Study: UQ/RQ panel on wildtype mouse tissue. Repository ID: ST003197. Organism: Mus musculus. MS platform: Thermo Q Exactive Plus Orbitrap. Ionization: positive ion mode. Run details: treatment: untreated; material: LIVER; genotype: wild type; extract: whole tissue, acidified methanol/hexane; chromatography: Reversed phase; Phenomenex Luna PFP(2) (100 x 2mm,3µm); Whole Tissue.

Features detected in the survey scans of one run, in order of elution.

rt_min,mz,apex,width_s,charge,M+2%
4.19,604.455,3.8e4,13,-,-
4.19,935.585,3.8e4,7,-,-
4.19,838.632,3.6e4,14,2,-
4.19,619.960,3.4e4,12,-,-
4.19,689.519,3.3e4,10,-,-
4.19,625.389,3.1e4,25,-,-
4.19,823.611,3.0e4,9,-,-
4.20,772.610,3.8e4,14,-,-
4.20,671.484,2.9e4,7,-,-
4.20,743.557,2.5e4,7,-,-
4.21,700.551,5.8e4,14,-,-
4.21,612.503,5.7e4,13,1,-
4.21,752.062,3.5e4,10,-,-
4.21,624.478,2.5e4,8,1,-
4.21,781.078,2.5e4,6,-,-
4.21,810.098,2.4e4,9,-,-
4.21,608.470,2.3e4,5,-,-
4.21,724.596,1.9e4,3,-,-
4.21,679.006,1.9e4,9,-,-
4.21,926.680,1.8e4,6,-,-
4.22,619.452,5.7e4,10,-,-
4.22,794.087,4.3e4,12,1,-
4.22,723.050,3.0e4,9,-,-
4.22,654.499,2.8e4,4,-,-
4.22,816.650,2.4e4,13,-,-
4.23,707.023,5.3e4,12,1,-
4.23,757.565,5.2e4,9,-,-
4.23,736.045,5.1e4,11,1,-
4.23,630.478,2.5e4,3,-,-
4.23,882.660,2.2e4,6,-,-
4.23,713.548,2.1e4,9,-,-
4.23,743.573,2.1e4,9,-,-
4.23,863.652,1.9e4,9,-,-
4.23,638.555,1.8e4,3,-,-
4.23,788.634,1.8e4,5,-,-
4.24,693.539,4.2e4,4,-,-
4.24,607.389,3.6e4,2,1,-
4.24,836.599,3.5e4,5,-,-
4.24,923.752,2.3e4,3,-,-
4.24,956.729,2.2e4,13,1,-
4.24,627.453,2.0e4,3,-,-
4.24,819.581,2.0e4,5,-,-
4.24,683.529,1.7e4,9,-,-
4.25,674.512,5.3e4,4,1,-
4.25,910.703,4.1e4,8,-,-
4.25,673.503,3.9e4,7,-,-
4.25,647.458,3.2e4,10,-,-
4.25,640.543,2.9e4,5,-,-
4.25,840.663,2.6e4,18,-,-
4.25,781.093,2.3e4,2,-,-
4.26,866.681,2.6e4,9,-,-
4.26,755.567,2.4e4,15,-,-
4.27,657.511,5.1e4,17,-,-
4.27,880.643,3.7e4,10,-,-
4.27,701.543,3.5e4,17,-,-
4.27,879.285,3.5e4,10,1,79
4.27,884.677,3.4e4,4,-,-
4.27,671.473,2.5e4,5,-,-
4.27,775.592,2.5e4,15,-,-
4.27,682.505,2.5e4,5,-,-
4.27,663.013,2.5e4,11,-,-
4.27,729.580,2.5e4,9,-,-
4.27,841.678,2.4e4,14,-,-
4.27,814.628,2.4e4,6,-,-
4.27,710.602,2.2e4,9,-,-
4.27,926.691,1.9e4,10,-,-
4.28,656.508,5.3e4,9,-,-
4.28,822.612,4.4e4,13,2,-
4.28,684.547,3.2e4,4,-,-
4.28,851.621,3.2e4,12,1,-
4.28,638.450,2.9e4,5,-,-
4.28,791.529,2.7e4,10,-,-
4.28,616.473,2.5e4,15,-,-
4.28,936.734,2.3e4,4,-,-
4.28,842.654,2.0e4,9,-,-
4.28,800.588,1.9e4,13,-,-
4.29,606.465,2.7e4,4,-,-
4.29,622.554,2.1e4,11,-,-
4.30,766.536,2.7e4,5,-,-
4.30,703.565,2.6e4,5,-,-
4.30,699.544,2.6e4,6,-,-
4.30,680.582,2.2e4,7,-,-
4.30,705.485,2.1e4,2,-,-
4.30,903.653,2.0e4,6,-,-
4.30,940.731,2.0e4,8,-,-
4.30,949.695,1.9e4,6,-,-
4.30,857.668,1.9e4,4,-,-
4.31,643.415,3.3e4,4,-,-
4.31,730.571,3.1e4,5,-,-
4.31,717.572,2.8e4,3,-,-
4.31,703.553,2.7e4,5,-,-
4.31,671.461,2.7e4,8,-,-
4.31,796.643,2.6e4,2,-,-
4.31,747.557,2.4e4,12,-,-
4.31,650.553,2.2e4,4,-,-
4.31,899.665,2.1e4,7,1,-
4.31,633.991,2.1e4,10,-,-
4.31,803.569,1.8e4,6,-,-
4.31,970.724,1.8e4,10,-,-
4.32,868.697,4.1e4,13,-,-
4.32,881.648,4.0e4,11,-,-
4.32,631.482,3.7e4,22,-,-
4.32,702.528,3.6e4,7,-,-
4.32,738.625,3.5e4,6,1,34
4.32,655.485,3.2e4,22,-,-
4.32,673.485,2.9e4,9,-,-
4.32,801.601,2.8e4,16,-,-
4.32,906.675,2.8e4,5,-,-
4.32,601.510,2.7e4,9,-,-
4.32,898.753,2.7e4,13,-,-
4.32,923.760,2.5e4,6,-,-
4.32,927.709,2.5e4,6,-,-
4.32,924.739,2.3e4,6,-,-
4.32,839.667,2.1e4,4,-,-
4.32,612.510,1.9e4,10,-,-
4.32,727.570,1.8e4,10,-,-
4.33,910.695,4.6e4,4,-,-
4.33,844.506,2.9e4,12,-,-
4.33,686.429,2.6e4,16,-,-
4.33,928.687,2.2e4,6,-,-
4.35,696.475,5.8e4,2,-,-
4.35,638.576,3.2e4,7,-,-
4.35,766.509,3.1e4,4,-,-
4.35,721.053,3.1e4,10,2,-
4.35,793.540,2.7e4,9,-,-
4.35,788.617,2.5e4,11,-,-
4.35,924.758,2.3e4,9,-,-
4.35,660.492,2.1e4,6,-,-
4.35,945.709,1.9e4,7,-,-
4.36,724.506,5.1e4,4,1,-
4.36,750.074,3.6e4,8,-,-
4.36,779.092,2.6e4,8,-,-
4.36,774.586,2.6e4,15,-,-
4.36,699.556,2.2e4,9,-,-
4.36,696.593,2.0e4,7,-,-
4.36,723.495,2.0e4,7,-,-
4.36,800.601,1.8e4,3,-,-
4.37,811.590,3.3e4,6,-,-
4.37,629.471,3.3e4,10,-,-
4.37,824.670,2.8e4,7,-,-
4.37,941.715,2.5e4,10,-,-
4.37,715.518,2.4e4,6,-,-
4.37,619.427,1.9e4,4,-,-
4.37,792.663,1.9e4,3,-,-
4.38,684.541,3.0e4,8,-,-
4.38,601.517,2.6e4,5,-,-
4.38,639.487,2.3e4,5,-,-
4.38,904.633,2.2e4,4,-,-
4.39,815.633,2.8e4,9,-,-
4.39,685.546,2.2e4,11,-,-
4.39,618.487,2.1e4,11,-,-
4.39,946.725,2.1e4,6,-,-
4.40,865.675,5.7e4,12,1,-
4.40,894.174,3.1e4,6,-,-
4.40,905.655,2.8e4,4,-,-
4.41,694.607,3.0e4,11,-,-
4.41,643.432,2.3e4,5,-,-
4.41,906.672,2.2e4,10,-,-
4.41,734.556,2.1e4,10,-,-
4.41,676.520,1.8e4,6,-,-
4.42,922.727,4.5e4,5,1,-
4.42,830.547,3.1e4,7,-,-
4.42,722.631,2.6e4,9,-,-
4.42,926.729,2.0e4,6,-,-
4.42,903.639,2.0e4,4,-,-
4.42,949.682,1.9e4,10,-,-
4.42,930.692,1.8e4,11,-,-
4.42,645.455,1.8e4,4,-,-
4.43,627.417,4.5e4,4,-,-
4.43,630.621,4.1e4,22,-,-
4.43,925.692,3.4e4,14,-,-
4.43,934.700,3.0e4,3,-,-
4.43,887.687,2.8e4,14,-,-
4.43,824.684,2.6e4,3,-,-
4.43,978.772,2.1e4,6,-,-
4.44,613.612,4.2e4,32,-,-
4.44,886.705,3.0e4,10,-,-
4.44,644.499,3.0e4,7,-,-
4.44,799.573,2.5e4,6,-,-
4.44,914.735,2.5e4,8,-,-
4.44,650.491,1.8e4,2,-,-
4.45,922.746,4.3e4,3,-,-
4.45,764.507,3.9e4,12,-,-
4.45,668.510,3.9e4,3,-,-
4.45,940.746,2.9e4,10,-,-
4.45,889.668,2.8e4,11,-,-
4.45,636.569,2.3e4,10,-,-
4.45,698.548,2.1e4,4,-,-
4.45,694.466,2.0e4,4,-,-
4.46,723.504,1.8e4,14,-,-
4.47,848.628,4.0e4,6,-,-
4.47,692.610,2.5e4,12,-,-
4.47,803.607,1.8e4,4,-,-
4.48,757.570,4.3e4,8,-,-
4.48,606.467,3.9e4,5,-,-
4.48,736.659,3.8e4,4,-,-
4.48,609.568,2.8e4,7,-,-
4.48,951.708,2.4e4,2,-,-
4.49,937.729,5.5e4,15,-,-
4.49,752.661,3.6e4,9,-,-
